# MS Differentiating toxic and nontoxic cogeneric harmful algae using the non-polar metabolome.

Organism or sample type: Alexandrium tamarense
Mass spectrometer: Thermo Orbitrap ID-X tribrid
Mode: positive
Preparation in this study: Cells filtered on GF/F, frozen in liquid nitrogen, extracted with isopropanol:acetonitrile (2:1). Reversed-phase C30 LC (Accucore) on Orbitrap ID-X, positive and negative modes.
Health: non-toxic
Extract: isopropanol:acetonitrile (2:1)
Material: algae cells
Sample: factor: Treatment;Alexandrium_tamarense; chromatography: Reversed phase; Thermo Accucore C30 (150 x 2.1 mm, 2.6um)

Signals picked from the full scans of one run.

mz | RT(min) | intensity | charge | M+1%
816.562 | 3.36 | 9.4e5 | 1 | 54
745.487 | 3.36 | 8.2e5 | 1 | 50
932.646 | 3.36 | 4.8e5 | - | -
640.515 | 3.36 | 3.2e5 | - | -
928.599 | 3.37 | 6.6e5 | 1 | 42
536.588 | 3.37 | 6.3e5 | 1 | 33
929.663 | 3.37 | 5.5e5 | 1 | 65
824.646 | 3.37 | 5.2e5 | - | -
836.604 | 3.38 | 5.6e5 | 1 | 51
814.583 | 3.38 | 3.9e5 | - | -
811.497 | 3.39 | 2.6e6 | 1 | 52
833.479 | 3.39 | 8.5e5 | 1 | 50
834.573 | 3.39 | 8.2e5 | 1 | 49
954.615 | 3.39 | 4.9e5 | 1 | 57
813.607 | 3.39 | 3.6e5 | - | -
712.572 | 3.39 | 3.1e5 | 1 | 50
1595.049 | 3.39 | 3.0e5 | 1 | 62
1068.668 | 3.40 | 6.2e5 | 1 | 50
539.428 | 3.40 | 5.8e5 | 1 | 42
604.551 | 3.40 | 5.8e5 | 1 | 37
618.567 | 3.40 | 2.8e5 | 1 | 46
442.473 | 3.41 | 3.0e6 | 1 | 23
441.453 | 3.41 | 2.5e6 | 1 | 28
880.928 | 3.41 | 1.4e6 | 1 | 56
562.504 | 3.41 | 1.3e6 | 1 | 43
512.551 | 3.41 | 4.7e5 | 1 | 42
1185.923 | 3.41 | 4.1e5 | 1 | 82
894.943 | 3.41 | 3.4e5 | 1 | 70
1600.004 | 3.41 | 2.8e5 | - | -
1212.213 | 3.41 | 1.2e6 | 1 | 66
787.693 | 3.41 | 1.1e6 | 1 | 50
977.839 | 3.41 | 3.5e5 | 1 | 74
470.504 | 3.42 | 1.9e6 | 1 | 35
854.584 | 3.42 | 1.6e6 | 1 | 57
859.539 | 3.42 | 3.9e5 | 1 | 46
734.750 | 3.42 | 3.5e5 | - | -
748.572 | 3.43 | 1.5e6 | 1 | 47
455.468 | 3.43 | 5.9e5 | 1 | 29
576.483 | 3.43 | 4.6e5 | - | -
616.460 | 3.43 | 4.3e5 | 1 | 64
766.547 | 3.43 | 3.5e5 | - | -
581.431 | 3.43 | 3.2e5 | 1 | 27
629.475 | 3.43 | 3.0e5 | 1 | 49
1256.736 | 3.44 | 1.2e6 | 1 | 67
416.373 | 3.44 | 3.9e5 | 1 | 35
413.266 | 3.44 | 3.0e5 | 1 | 42
832.557 | 3.45 | 1.2e6 | 1 | 56
478.389 | 3.45 | 5.5e5 | 1 | 35
492.405 | 3.45 | 3.6e5 | 1 | 33
884.555 | 3.46 | 1.3e6 | 1 | 51
631.433 | 3.46 | 8.6e5 | 1 | 41
871.533 | 3.46 | 7.4e5 | 1 | 53
780.620 | 3.46 | 6.6e5 | 1 | 52
857.625 | 3.46 | 4.7e5 | 1 | 49
814.619 | 3.47 | 1.1e6 | - | -
811.461 | 3.47 | 6.3e5 | 1 | 50
650.536 | 3.47 | 3.1e5 | 1 | 50
866.578 | 3.48 | 2.1e6 | 1 | 64
780.599 | 3.48 | 1.8e6 | 1 | 45
894.609 | 3.48 | 5.2e5 | 1 | 50
794.541 | 3.48 | 3.2e5 | 1 | 64
654.509 | 3.49 | 2.3e6 | 1 | 38
943.662 | 3.49 | 8.1e5 | 1 | 68
724.572 | 3.49 | 7.6e5 | 1 | 43
899.672 | 3.49 | 6.4e5 | 1 | 58
609.451 | 3.49 | 3.9e5 | 1 | 45
950.672 | 3.49 | 3.4e5 | 1 | 63
938.672 | 3.49 | 3.2e5 | 1 | 70
789.479 | 3.50 | 3.0e6 | 1 | 41
678.509 | 3.50 | 1.8e6 | 1 | 56
1568.041 | 3.50 | 1.7e6 | 1 | 90
837.583 | 3.50 | 9.2e5 | 1 | 55
912.655 | 3.50 | 6.4e5 | 1 | 72
1591.025 | 3.50 | 6.2e5 | 1 | 38
690.531 | 3.50 | 5.7e5 | 1 | 43
788.526 | 3.50 | 5.4e5 | 1 | 42
624.462 | 3.50 | 5.1e5 | 1 | 57
523.472 | 3.50 | 4.6e5 | 1 | 46
922.677 | 3.50 | 4.6e5 | 1 | 68
1164.723 | 3.50 | 3.8e5 | 1 | 78
988.687 | 3.50 | 3.7e5 | 1 | 59
605.478 | 3.50 | 3.2e5 | 1 | 47
856.630 | 3.50 | 3.0e5 | 1 | 52
447.347 | 3.50 | 2.9e5 | - | -
620.525 | 3.50 | 2.9e5 | - | -
1551.014 | 3.51 | 2.8e6 | 1 | 84
787.523 | 3.51 | 2.5e6 | 1 | 17
1585.569 | 3.51 | 2.4e6 | 2 | 206
812.556 | 3.51 | 1.7e6 | 1 | 51
391.284 | 3.51 | 1.6e6 | 1 | 33
638.478 | 3.51 | 6.4e5 | 1 | 52
868.618 | 3.51 | 6.0e5 | 1 | 46
854.602 | 3.51 | 5.9e5 | 1 | 55
1590.023 | 3.51 | 3.8e5 | - | -
572.467 | 3.51 | 3.0e5 | - | -
852.635 | 3.52 | 9.2e5 | 1 | 59
835.568 | 3.52 | 5.7e5 | - | -
939.711 | 3.52 | 4.7e5 | 1 | 34
859.649 | 3.52 | 4.3e5 | - | -
338.342 | 3.52 | 3.4e5 | 1 | 28
1976.825 | 3.52 | 3.3e5 | 2 | 179
703.510 | 3.52 | 3.0e5 | - | -
1588.046 | 3.52 | 2.9e5 | 2 | 122
952.687 | 3.52 | 1.2e6 | 1 | 70
766.547 | 3.52 | 8.6e5 | 1 | 52
938.708 | 3.52 | 4.9e5 | - | -
1210.812 | 3.52 | 4.7e5 | 1 | 79
753.571 | 3.52 | 4.3e5 | - | -
718.562 | 3.52 | 3.3e5 | 1 | 39
984.577 | 3.52 | 2.9e5 | - | -
792.562 | 3.53 | 2.3e6 | 1 | 62
820.593 | 3.53 | 6.3e5 | - | -
813.607 | 3.53 | 5.9e5 | - | -
848.580 | 3.53 | 3.7e5 | - | -
851.600 | 3.53 | 3.3e5 | - | -
1555.970 | 3.53 | 2.9e5 | 1 | 62
930.615 | 3.55 | 7.0e5 | 1 | 70
593.911 | 3.56 | 3.9e5 | - | -
1099.638 | 3.57 | 8.7e5 | - | -
771.597 | 3.57 | 5.5e5 | - | -
770.593 | 3.57 | 4.9e5 | - | -
858.573 | 3.58 | 7.9e5 | 1 | 68
736.594 | 3.58 | 6.9e5 | - | -
1674.236 | 3.59 | 2.3e6 | 1 | 100
842.577 | 3.59 | 1.9e6 | 1 | 33
812.604 | 3.59 | 1.4e6 | 1 | 46
808.049 | 3.59 | 1.2e6 | - | -
203.780 | 3.59 | 6.5e5 | - | -
203.781 | 3.59 | 5.7e5 | - | -
173.448 | 3.60 | 2.1e6 | - | -
807.575 | 3.60 | 1.1e6 | 1 | 66
821.270 | 3.60 | 1.1e6 | - | -
809.038 | 3.60 | 6.7e5 | - | -
812.546 | 3.60 | 6.6e5 | - | -
822.285 | 3.60 | 5.1e5 | - | -
784.570 | 3.60 | 5.1e5 | - | -
490.447 | 3.61 | 2.1e6 | 1 | 46
173.449 | 3.61 | 1.7e6 | - | -
1851.236 | 3.61 | 7.0e5 | - | -
631.433 | 3.62 | 1.4e6 | - | -
623.503 | 3.62 | 6.8e5 | - | -
905.515 | 3.62 | 5.7e5 | - | -
654.509 | 3.63 | 9.9e5 | 1 | 47
883.533 | 3.63 | 9.7e5 | - | -
423.431 | 3.63 | 7.5e5 | - | -
873.607 | 3.63 | 4.7e5 | - | -
531.408 | 3.63 | 2.8e6 | 1 | 38
1499.063 | 3.63 | 6.0e5 | 1 | 45
1477.080 | 3.63 | 5.3e5 | - | -
770.578 | 3.64 | 2.5e6 | 1 | 38
576.466 | 3.64 | 1.8e6 | 1 | 37
907.558 | 3.64 | 8.2e5 | - | -
632.528 | 3.64 | 7.5e5 | - | -
936.587 | 3.64 | 4.5e5 | - | -
952.616 | 3.64 | 4.3e5 | - | -
604.461 | 3.64 | 3.3e5 | - | -
1495.085 | 3.65 | 2.1e6 | 1 | 86
698.499 | 3.65 | 1.6e6 | 1 | 39
553.390 | 3.65 | 9.1e5 | 1 | 41
618.513 | 3.65 | 8.9e5 | 1 | 47
889.576 | 3.65 | 6.2e5 | - | -
907.608 | 3.65 | 5.0e5 | 1 | 71
1037.621 | 3.65 | 3.4e5 | - | -
820.556 | 3.65 | 3.0e5 | - | -
940.514 | 3.65 | 2.9e5 | - | -
939.512 | 3.65 | 2.9e5 | - | -
726.531 | 3.66 | 1.1e6 | 1 | 54
851.599 | 3.66 | 7.2e5 | 1 | 60
892.594 | 3.66 | 3.6e5 | 1 | 81
940.687 | 3.66 | 3.0e5 | 1 | 53
657.449 | 3.67 | 1.6e6 | 1 | 47
680.525 | 3.67 | 1.2e6 | 1 | 59
795.573 | 3.67 | 9.6e5 | 1 | 45
768.578 | 3.67 | 8.9e5 | 1 | 48
897.549 | 3.67 | 3.8e5 | - | -
686.572 | 3.68 | 3.5e5 | 1 | 27
938.708 | 3.68 | 2.9e5 | - | -
664.494 | 3.69 | 9.4e5 | 1 | 36
411.431 | 3.69 | 4.7e5 | - | -
800.604 | 3.70 | 1.7e6 | - | -
692.567 | 3.70 | 7.6e5 | 1 | 35
849.584 | 3.70 | 6.4e5 | 1 | 47
740.604 | 3.70 | 3.3e5 | 1 | 52
1002.578 | 3.70 | 3.2e5 | 1 | 64
641.456 | 3.70 | 3.1e5 | - | -
956.630 | 3.70 | 2.8e5 | 1 | 45
431.384 | 3.70 | 2.8e5 | 1 | 36
697.423 | 3.71 | 8.3e5 | 1 | 42
492.405 | 3.71 | 5.0e5 | 1 | 40
659.467 | 3.71 | 4.4e5 | 1 | 48
865.638 | 3.71 | 3.8e5 | 1 | 55
512.504 | 3.71 | 3.3e5 | 1 | 36
703.505 | 3.72 | 1.4e6 | 1 | 51
436.342 | 3.72 | 1.2e6 | 1 | 30
1339.908 | 3.72 | 9.8e5 | 1 | 92
478.389 | 3.72 | 9.3e5 | 1 | 43
405.213 | 3.72 | 7.0e5 | 1 | 33
392.288 | 3.72 | 4.3e5 | - | -
688.491 | 3.72 | 3.7e5 | 1 | 34
640.587 | 3.72 | 3.4e5 | 1 | 35
858.645 | 3.73 | 1.2e6 | 1 | 50
825.583 | 3.73 | 3.7e5 | 1 | 43
1149.654 | 3.74 | 1.6e6 | 1 | 73
925.696 | 3.74 | 4.6e5 | 1 | 34
812.544 | 3.74 | 4.4e5 | 1 | 50
798.588 | 3.75 | 1.6e6 | 1 | 54
821.588 | 3.75 | 9.9e5 | - | -
771.502 | 3.75 | 9.8e5 | 1 | 48
766.547 | 3.75 | 1.0e6 | 1 | 54
413.266 | 3.75 | 4.9e5 | 1 | 33
717.526 | 3.75 | 4.3e5 | 1 | 33
797.518 | 3.76 | 1.7e6 | 1 | 56
866.650 | 3.76 | 4.8e5 | 1 | 60
416.373 | 3.76 | 4.4e5 | 1 | 37
820.593 | 3.76 | 3.1e5 | - | -
792.563 | 3.77 | 2.7e6 | 1 | 48
838.619 | 3.77 | 1.4e6 | 1 | 61
922.677 | 3.77 | 3.6e5 | - | -
1044.668 | 3.77 | 3.5e5 | - | -
624.462 | 3.77 | 3.1e5 | - | -
656.525 | 3.78 | 1.8e6 | 1 | 44
924.692 | 3.78 | 7.6e5 | - | -
937.586 | 3.78 | 5.8e5 | 1 | 43
611.467 | 3.78 | 4.4e5 | 1 | 54
655.505 | 3.78 | 3.9e5 | 1 | 54
606.530 | 3.78 | 3.4e5 | - | -
932.631 | 3.79 | 2.8e6 | 1 | 50
788.605 | 3.79 | 9.3e5 | - | -
1434.048 | 3.79 | 9.2e5 | - | -
1075.639 | 3.79 | 7.6e5 | 1 | 80
834.564 | 3.79 | 6.4e5 | 1 | 57
842.651 | 3.79 | 5.7e5 | - | -
890.573 | 3.80 | 5.6e5 | - | -
1624.188 | 3.82 | 1.5e6 | - | -
576.462 | 3.82 | 1.3e6 | - | -
687.534 | 3.82 | 1.2e6 | - | -
670.508 | 3.82 | 7.1e5 | - | -
1854.255 | 3.82 | 6.4e5 | - | -
794.202 | 3.84 | 1.8e6 | - | -
807.084 | 3.84 | 1.7e6 | - | -
808.098 | 3.84 | 1.0e6 | - | -
795.191 | 3.84 | 8.9e5 | - | -
200.277 | 3.84 | 5.9e5 | - | -
173.449 | 3.85 | 2.4e6 | - | -
692.531 | 3.85 | 1.7e6 | - | -
200.276 | 3.85 | 7.3e5 | - | -
1851.244 | 3.85 | 6.8e5 | - | -
1609.185 | 3.86 | 2.2e6 | 1 | 84
1611.692 | 3.86 | 1.4e6 | 1 | 82
1500.169 | 3.86 | 5.8e5 | - | -
173.448 | 3.86 | 2.1e6 | - | -
1622.181 | 3.87 | 2.5e6 | 1 | 95
764.544 | 3.88 | 2.7e6 | 1 | 49
602.478 | 3.88 | 5.1e5 | - | -
396.420 | 3.89 | 2.6e6 | 1 | 30
1481.069 | 3.89 | 2.3e6 | 1 | 99
446.420 | 3.89 | 1.3e6 | - | -
840.635 | 3.89 | 1.1e6 | 1 | 74
1851.255 | 3.89 | 6.1e5 | - | -
728.567 | 3.90 | 1.9e6 | 1 | 35
928.636 | 3.90 | 9.3e5 | - | -
831.570 | 3.90 | 7.8e5 | - | -
718.546 | 3.90 | 6.9e5 | 1 | 42
768.578 | 3.91 | 1.6e6 | 1 | 56
726.531 | 3.91 | 1.5e6 | 1 | 42
782.593 | 3.91 | 8.3e5 | - | -
773.576 | 3.91 | 7.6e5 | - | -
661.483 | 3.91 | 6.9e5 | 1 | 66
939.512 | 3.91 | 6.0e5 | 1 | 56
744.599 | 3.91 | 3.4e5 | - | -
745.502 | 3.92 | 1.7e6 | 1 | 60
768.562 | 3.92 | 1.4e6 | 1 | 53
690.509 | 3.92 | 1.1e6 | 1 | 34
839.599 | 3.92 | 5.2e5 | 1 | 48
683.465 | 3.93 | 3.0e6 | 1 | 53
767.484 | 3.93 | 1.7e6 | 1 | 34
790.560 | 3.93 | 7.3e5 | - | -
872.604 | 3.93 | 6.3e5 | - | -
1627.130 | 3.93 | 4.6e5 | - | -
832.606 | 3.93 | 3.2e5 | 1 | 75
858.645 | 3.94 | 8.4e5 | 1 | 56
588.499 | 3.95 | 6.0e5 | 1 | 51
618.476 | 3.95 | 5.6e5 | - | -
705.520 | 3.95 | 4.8e5 | 1 | 58
619.479 | 3.95 | 3.8e5 | - | -
862.604 | 3.96 | 1.8e6 | 1 | 48
1651.111 | 3.96 | 1.2e6 | 1 | 96
726.588 | 3.96 | 9.1e5 | 1 | 36
1579.067 | 3.96 | 5.6e5 | 1 | 123
904.651 | 3.96 | 4.2e5 | 1 | 80
773.518 | 3.96 | 4.0e5 | - | -
796.594 | 3.96 | 2.8e5 | - | -
987.601 | 3.97 | 1.2e6 | 1 | 58
772.572 | 3.97 | 1.0e6 | - | -
471.404 | 3.97 | 7.8e5 | 1 | 34
861.510 | 3.97 | 7.2e5 | 1 | 57
488.431 | 3.97 | 7.0e5 | 1 | 34
924.692 | 3.97 | 5.4e5 | 1 | 71
1656.066 | 3.97 | 5.4e5 | 1 | 108
644.492 | 3.97 | 4.0e5 | - | -
873.607 | 3.97 | 3.8e5 | 1 | 38
844.593 | 3.97 | 3.2e5 | 1 | 57
516.462 | 3.97 | 1.3e6 | 1 | 36
953.563 | 3.97 | 5.9e5 | 1 | 55
558.509 | 3.97 | 3.7e5 | 1 | 36
416.373 | 3.98 | 3.1e5 | - | -
752.567 | 3.99 | 2.5e6 | 1 | 53
774.549 | 3.99 | 4.2e5 | 1 | 52
762.781 | 3.99 | 3.9e5 | 1 | 55
895.843 | 3.99 | 3.3e5 | 1 | 61
1241.985 | 3.99 | 3.1e5 | 1 | 84
815.724 | 4.00 | 1.2e6 | 1 | 57
794.578 | 4.00 | 6.6e5 | 1 | 54
562.504 | 4.00 | 6.5e5 | 1 | 32
483.500 | 4.00 | 4.2e5 | 1 | 33
951.006 | 4.00 | 3.7e5 | 1 | 64
540.583 | 4.00 | 3.0e5 | 1 | 53
469.484 | 4.01 | 1.8e6 | 1 | 28
786.588 | 4.01 | 1.7e6 | 1 | 67
1365.966 | 4.01 | 1.3e6 | 1 | 116
498.536 | 4.01 | 1.2e6 | 1 | 32
936.991 | 4.01 | 1.1e6 | 1 | 57
871.868 | 4.01 | 8.2e5 | 1 | 66
1028.632 | 4.01 | 5.1e5 | 1 | 70
920.561 | 4.01 | 4.0e5 | 1 | 35
1453.071 | 4.01 | 3.8e5 | 1 | 133
173.449 | 4.01 | 3.4e5 | - | -
1296.307 | 4.01 | 3.1e5 | 1 | 67
808.570 | 4.01 | 3.0e5 | - | -
941.527 | 4.02 | 3.1e6 | 1 | 64
447.428 | 4.02 | 2.1e6 | 1 | 34
860.588 | 4.02 | 1.7e6 | 1 | 58
654.509 | 4.02 | 1.3e6 | 1 | 45
1007.873 | 4.02 | 1.2e6 | 1 | 68
985.891 | 4.02 | 4.9e5 | 1 | 70
522.597 | 4.02 | 3.6e5 | 1 | 50
1640.142 | 4.02 | 3.4e5 | 1 | 98
583.433 | 4.03 | 2.9e6 | 1 | 40
628.494 | 4.03 | 2.6e6 | 1 | 43
842.650 | 4.04 | 1.4e6 | 1 | 55
633.449 | 4.04 | 8.5e5 | 1 | 49
822.586 | 4.04 | 7.1e5 | - | -
919.558 | 4.04 | 6.5e5 | - | -
606.509 | 4.04 | 5.0e5 | 1 | 51
1143.877 | 4.04 | 4.8e5 | 1 | 81
561.451 | 4.04 | 4.4e5 | 1 | 44
656.525 | 4.04 | 3.3e5 | 1 | 52
749.518 | 4.05 | 2.5e6 | 1 | 48
845.586 | 4.05 | 1.1e6 | 1 | 55
754.583 | 4.05 | 1.1e6 | 1 | 44
1646.201 | 4.05 | 3.8e5 | 1 | 103
659.465 | 4.05 | 3.2e5 | - | -
675.534 | 4.06 | 1.9e6 | 1 | 41
658.508 | 4.06 | 1.8e6 | 1 | 36
852.635 | 4.06 | 8.2e5 | 1 | 55
772.593 | 4.06 | 4.5e5 | 1 | 67
913.586 | 4.07 | 1.8e6 | 1 | 54
867.568 | 4.07 | 4.1e5 | 1 | 60
752.604 | 4.09 | 7.9e5 | 1 | 51
1194.818 | 4.09 | 7.8e5 | 1 | 83
1222.849 | 4.09 | 4.3e5 | 1 | 78
760.557 | 4.09 | 7.1e5 | 1 | 53
655.513 | 4.09 | 3.0e5 | - | -
604.494 | 4.10 | 5.4e5 | 1 | 40
817.511 | 4.10 | 5.1e5 | 1 | 49
448.451 | 4.10 | 4.1e5 | 1 | 28
694.496 | 4.11 | 4.6e5 | 1 | 53
701.550 | 4.12 | 1.2e6 | 1 | 47
451.462 | 4.12 | 6.0e5 | 1 | 29
684.523 | 4.12 | 5.7e5 | 1 | 44
708.512 | 4.12 | 5.1e5 | 1 | 42
731.536 | 4.12 | 4.4e5 | 1 | 45
709.480 | 4.13 | 3.0e6 | 1 | 47
405.213 | 4.13 | 5.6e5 | - | -
538.567 | 4.13 | 3.3e5 | 1 | 33
725.454 | 4.13 | 2.8e5 | 1 | 48
732.556 | 4.14 | 2.1e6 | 1 | 58
436.342 | 4.14 | 1.4e6 | - | -
794.578 | 4.14 | 5.2e5 | - | -
780.562 | 4.15 | 1.0e6 | 1 | 51
680.525 | 4.15 | 9.8e5 | 1 | 43
708.556 | 4.15 | 2.8e5 | - | -
630.509 | 4.16 | 2.7e6 | 1 | 45
635.465 | 4.16 | 1.0e6 | 1 | 39
838.571 | 4.16 | 6.7e5 | 1 | 40
778.547 | 4.16 | 6.2e5 | 1 | 40
658.541 | 4.16 | 5.3e5 | 1 | 43
949.569 | 4.16 | 3.1e5 | 1 | 53
814.619 | 4.17 | 2.5e6 | 1 | 52
800.528 | 4.17 | 1.4e6 | 1 | 46
764.523 | 4.17 | 3.3e5 | 1 | 54
602.514 | 4.17 | 3.2e5 | - | -
790.538 | 4.19 | 1.9e6 | 1 | 44
764.625 | 4.19 | 3.2e5 | 1 | 45
1000.724 | 4.20 | 7.3e5 | 1 | 62
930.645 | 4.20 | 5.4e5 | 1 | 61
1014.739 | 4.20 | 3.9e5 | 1 | 63
425.447 | 4.21 | 2.6e6 | 1 | 30
512.551 | 4.21 | 1.2e6 | 1 | 36
958.677 | 4.21 | 5.3e5 | 1 | 88
